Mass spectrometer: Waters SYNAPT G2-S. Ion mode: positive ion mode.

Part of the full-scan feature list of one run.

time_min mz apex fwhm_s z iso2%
18.54 235.170 6.2e2 2 - -
18.54 400.214 3.6e2 2 - -
18.55 279.088 4.0e2 4 - -
18.56 110.009 3.8e2 2 - -
18.58 400.216 4.7e2 1 - -
18.58 551.337 4.1e2 1 - -
18.58 279.095 3.8e2 4 - -
18.58 163.039 9.1e2 6 - -
18.59 171.149 5.8e2 2 - -
18.59 236.167 3.6e2 1 - -
18.59 217.106 3.3e2 2 - -
18.60 169.134 5.3e2 5 - -
18.60 177.128 3.6e2 2 - -
18.61 235.167 4.4e2 2 - -
18.61 300.199 4.3e2 3 - -
18.64 300.194 3.3e2 2 - -
18.65 235.170 4.5e2 1 - -
18.65 123.080 4.3e2 2 - -
18.66 101.008 3.6e2 2 - -
18.66 163.076 3.4e2 1 - -
18.69 302.161 3.8e2 2 - -
18.69 533.314 5.1e2 3 - -
18.69 551.346 5.5e2 1 - -
18.69 194.117 5.3e2 1 - -
18.69 169.135 3.4e2 2 - -
18.71 550.341 7.8e2 1 - -
18.71 169.132 4.9e2 2 - -
18.78 550.343 6.1e2 1 - -
18.78 163.039 9.5e2 6 - -
18.78 169.134 5.9e2 4 - -
18.78 161.096 3.6e2 5 - -
18.79 445.259 3.9e2 1 - -
18.80 279.092 5.7e2 2 - -
18.80 550.340 4.4e2 3 - -
18.81 235.170 3.2e2 2 - -
18.83 171.149 4.7e2 5 - -
18.84 214.919 3.6e2 1 - -
18.84 235.171 6.4e2 2 - -
18.85 198.940 4.7e2 1 - -
18.86 550.336 4.9e2 2 - -
18.86 182.190 3.7e2 3 - -
18.86 163.075 3.5e2 2 - -
18.87 68.982 4.2e2 1 - -
18.87 101.009 3.3e2 4 - -
18.87 236.168 3.3e2 2 - -
18.88 149.023 7.4e2 4 - -
18.90 163.075 3.2e2 1 - -
18.90 214.917 3.3e2 3 - -
18.91 236.170 3.4e2 1 - -
18.93 84.960 8.7e2 2 - -
18.93 533.318 3.1e2 3 - -
18.94 550.341 6.9e2 6 - -
18.94 217.104 3.6e2 2 - -
18.94 163.076 3.5e2 3 - -
18.94 235.168 5.5e2 4 - -
18.95 171.149 5.6e2 4 - -
19.00 279.092 5.4e2 4 - -
19.00 110.008 3.4e2 3 - -
19.02 169.133 4.7e2 6 - -
19.02 177.127 3.6e2 1 - -
19.03 550.343 3.9e2 2 - -
19.03 323.196 3.7e2 2 - -
19.03 198.940 3.5e2 4 - -
19.04 171.149 5.8e2 2 - -
19.05 194.117 4.2e2 3 - -
19.06 163.075 3.2e2 2 - -
19.07 149.023 6.8e2 2 - -
19.08 161.096 3.3e2 3 - -
19.10 198.939 3.9e2 5 - -
19.11 217.104 3.6e2 2 - -
19.11 161.096 3.2e2 2 - -
19.13 235.169 3.7e2 3 - -
19.13 110.009 3.8e2 1 - -
19.14 401.235 3.3e2 3 - -
19.14 169.133 5.1e2 2 - -
19.17 194.119 4.5e2 3 - -
19.18 323.195 3.4e2 3 - -
19.18 110.008 3.7e2 2 - -
19.21 279.092 5.5e2 3 - -
19.24 235.169 4.4e2 2 - -
19.25 177.128 3.9e2 1 - -
19.26 194.116 3.4e2 2 - -
19.27 217.105 3.2e2 1 - -
19.27 101.008 3.3e2 1 - -
19.29 161.096 4.4e2 2 - -
19.31 521.327 4.5e2 1 - -
19.31 235.169 4.4e2 4 - -
19.32 594.358 4.7e2 2 - -
19.33 169.134 5.3e2 15 - -
19.33 521.335 5.2e2 2 - -
19.34 101.009 4.4e2 2 - -
19.34 149.023 7.8e2 8 - -
19.34 217.105 3.9e2 4 - -
19.35 503.303 5.2e2 3 1 -
19.36 595.363 3.6e2 1 - -
19.36 217.101 3.5e2 2 - -
19.43 235.168 5.6e2 4 - -
19.44 577.339 5.1e2 5 - -
19.46 123.081 3.3e2 1 - -
19.46 171.147 4.0e2 1 - -
19.47 199.130 4.4e2 3 - -
19.48 595.373 6.0e2 3 - -
19.49 577.336 4.1e2 1 - -
19.50 209.188 3.3e2 1 - -
19.50 194.117 3.2e2 1 - -
19.51 68.982 3.2e2 4 - -
19.52 171.149 4.9e2 3 - -
19.53 123.081 3.5e2 2 - -
19.53 149.023 7.8e2 12 - -
19.53 235.169 4.2e2 5 1 -
19.57 279.092 5.5e2 5 - -
19.59 217.105 4.0e2 1 - -
19.59 198.939 3.9e2 2 - -
19.65 594.359 4.8e2 5 - -
19.66 235.169 3.7e2 4 - -
19.68 110.009 3.2e2 1 - -
19.68 444.237 3.1e2 2 - -
19.71 401.235 3.3e2 1 - -
19.71 214.918 3.4e2 2 - -
19.73 236.168 3.2e2 4 - -
19.73 235.168 4.1e2 4 - -
19.75 177.127 4.1e2 2 - -
19.75 219.137 3.4e2 1 - -
19.75 444.238 3.5e2 3 - -
19.77 279.095 3.9e2 2 - -
19.78 149.023 6.9e2 12 - -
19.78 173.079 3.5e2 6 - -
19.78 279.092 4.7e2 8 - -
19.78 177.125 3.1e2 2 - -
19.79 198.939 4.1e2 3 - -
19.80 163.039 8.5e2 13 - -
19.81 110.008 3.4e2 2 - -
19.81 444.241 4.5e2 2 - -
19.82 185.114 5.2e2 1 - -
19.82 194.117 3.7e2 5 - -
19.83 279.095 4.1e2 2 - -
19.84 171.149 5.2e2 8 - -
19.84 198.938 3.2e2 3 - -
19.89 279.091 6.3e2 3 - -
19.90 123.080 3.6e2 5 - -
19.90 594.365 3.3e2 2 - -
19.91 235.170 4.2e2 2 - -
19.91 216.123 3.6e2 3 - -
19.91 110.009 3.4e2 5 - -
19.92 604.352 3.1e2 2 - -
19.95 279.094 5.8e2 2 - -
19.96 101.008 4.6e2 1 - -
19.96 279.091 5.4e2 3 - -
19.96 182.962 3.3e2 1 - -
19.98 110.009 4.8e2 2 - -
19.98 185.114 4.6e2 6 - -
19.99 198.941 5.1e2 2 - -
20.00 217.104 3.8e2 4 - -
20.02 149.023 6.3e2 3 - -
20.03 173.079 4.1e2 2 - -
20.03 101.008 3.5e2 1 - -
20.03 194.116 5.0e2 1 - -
20.03 279.093 4.6e2 8 - -
20.03 68.982 3.4e2 3 - -
20.04 235.170 3.9e2 1 - -
20.06 161.096 3.5e2 6 - -
20.11 229.139 3.8e2 1 - -
20.11 235.168 4.5e2 7 - -
20.11 123.080 3.6e2 1 - -
20.13 149.023 5.1e2 1 - -
20.14 236.170 3.2e2 1 - -
20.15 295.151 3.6e2 1 - -
20.15 185.116 4.9e2 3 - -
20.16 217.105 3.1e2 3 - -
20.16 199.179 3.1e2 2 - -
20.17 123.055 3.3e2 2 - -
20.20 185.113 4.7e2 2 - -
20.21 279.091 3.5e2 2 - -
20.22 235.169 5.6e2 3 - -
20.22 236.169 3.4e2 2 - -
20.23 149.023 7.7e2 7 - -
20.24 639.397 3.6e2 2 - -
20.25 169.133 4.2e2 2 - -
20.29 89.060 3.1e2 4 - -
20.33 149.024 5.8e2 5 - -
20.33 638.396 8.2e2 2 - -
20.33 119.087 3.4e2 3 - -
20.35 198.939 3.9e2 4 - -
20.35 101.009 3.1e2 1 - -
20.36 194.117 3.8e2 2 - -
20.36 235.171 3.6e2 2 - -
20.36 171.151 3.3e2 3 - -
20.37 198.941 4.4e2 1 - -
20.37 171.149 6.4e2 2 - -
20.37 134.118 3.8e2 1 - -
20.38 123.081 3.7e2 2 - -
20.39 214.917 3.3e2 1 - -
20.40 217.107 3.3e2 2 - -
20.41 149.023 6.8e2 2 - -
20.41 325.162 3.6e2 2 - -
20.42 236.169 3.2e2 3 - -
20.43 235.169 5.0e2 1 - -
20.44 273.166 3.9e2 3 - -
20.44 279.093 5.3e2 2 - -
20.45 194.117 4.5e2 2 - -
